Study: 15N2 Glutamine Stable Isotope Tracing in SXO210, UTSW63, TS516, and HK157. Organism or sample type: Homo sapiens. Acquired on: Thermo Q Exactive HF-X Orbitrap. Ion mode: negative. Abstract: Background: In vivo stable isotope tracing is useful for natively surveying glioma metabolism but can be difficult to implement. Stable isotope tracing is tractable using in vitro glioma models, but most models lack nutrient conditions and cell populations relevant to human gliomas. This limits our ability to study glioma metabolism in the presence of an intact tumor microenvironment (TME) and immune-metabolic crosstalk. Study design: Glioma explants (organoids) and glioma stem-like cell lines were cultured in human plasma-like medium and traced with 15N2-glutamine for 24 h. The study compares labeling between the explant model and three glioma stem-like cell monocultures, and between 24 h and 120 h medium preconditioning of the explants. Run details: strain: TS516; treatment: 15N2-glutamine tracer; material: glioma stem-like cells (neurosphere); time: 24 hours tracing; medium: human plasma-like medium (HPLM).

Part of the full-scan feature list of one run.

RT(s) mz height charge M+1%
552 118.951 8.6e4 - -
552 273.073 7.9e4 - -
552 398.955 7.6e4 - -
552 170.997 7.5e4 - -
552 362.000 7.3e4 - -
552 567.963 7.3e4 - -
552 276.895 7.0e4 - -
552 514.913 6.8e4 - -
552 73.041 3.7e4 - -
553 178.972 5.7e5 - -
553 312.891 3.5e5 - -
553 116.035 2.1e5 - -
553 294.880 1.3e5 - -
553 140.917 1.3e5 - -
553 293.087 1.3e5 - -
553 259.099 9.6e4 - -
553 122.907 8.2e4 - -
553 154.928 7.9e4 - -
553 315.960 7.9e4 - -
553 267.029 7.7e4 - -
553 190.035 7.0e4 - -
553 276.866 6.1e4 - -
553 119.037 5.2e4 - -
553 380.868 5.2e4 - -
553 119.059 4.8e4 - -
553 313.890 4.8e4 - -
553 171.066 3.9e4 - -
553 136.948 3.8e4 - -
554 265.148 2.2e5 - -
554 330.901 1.5e5 - -
554 338.887 9.8e4 - -
554 235.913 8.3e4 - -
554 408.891 5.6e4 - -
554 236.910 5.5e4 - -
554 390.868 5.2e4 - -
554 187.097 3.9e4 - -
554 291.200 3.8e4 - -
554 335.902 3.8e4 - -
554 157.050 3.8e4 - -
554 157.006 3.7e4 - -
554 292.869 3.6e4 - -
554 134.925 3.6e4 - -
555 339.199 7.6e4 - -
555 350.102 7.2e4 - -
555 297.153 7.1e4 - -
555 215.067 7.0e4 - -
555 141.020 6.8e4 - -
555 411.948 6.7e4 - -
555 238.910 4.8e4 - -
555 112.051 4.5e4 - -
555 237.091 4.4e4 - -
555 277.184 4.0e4 - -
555 132.946 3.7e4 - -
555 237.983 3.6e4 - -
556 208.065 1.2e5 - -
556 299.965 5.3e4 - -
556 351.099 4.9e4 - -
556 321.028 4.0e4 - -
556 320.913 3.6e4 - -
558 110.036 4.8e5 - -
558 435.119 2.0e5 1 16
558 303.003 1.8e5 - -
558 367.105 6.3e4 - -
558 276.949 5.8e4 - -
558 119.011 4.5e4 - -
558 376.843 3.7e4 - -
559 298.931 2.1e5 - -
559 200.954 8.4e4 - -
559 294.905 5.6e4 - -
559 282.033 5.1e4 - -
559 360.010 4.9e4 - -
559 225.018 4.5e4 - -
560 282.957 1.3e5 - -
560 380.934 7.2e4 - -
560 360.869 6.2e4 - -
560 147.043 5.1e4 - -
560 239.059 4.2e4 - -
560 243.042 3.9e4 - -
561 110.036 5.9e5 - -
561 241.012 5.9e4 - -
561 209.934 4.2e4 - -
561 141.048 4.0e4 - -
562 101.024 5.2e5 - -
562 335.047 1.5e5 - -
562 170.960 6.3e4 - -
562 213.018 5.5e4 - -
562 396.908 5.3e4 - -
562 137.024 4.1e4 - -
563 208.934 4.6e5 - -
563 425.080 2.3e5 - -
563 103.003 1.8e5 - -
563 289.033 1.1e5 - -
563 426.077 6.6e4 - -
565 135.031 5.0e5 1 4
565 154.947 3.2e5 - -
565 187.986 9.9e4 - -
565 118.004 8.4e4 - -
565 160.975 7.9e4 - -
565 447.062 4.2e4 - -
565 197.010 3.6e4 - -
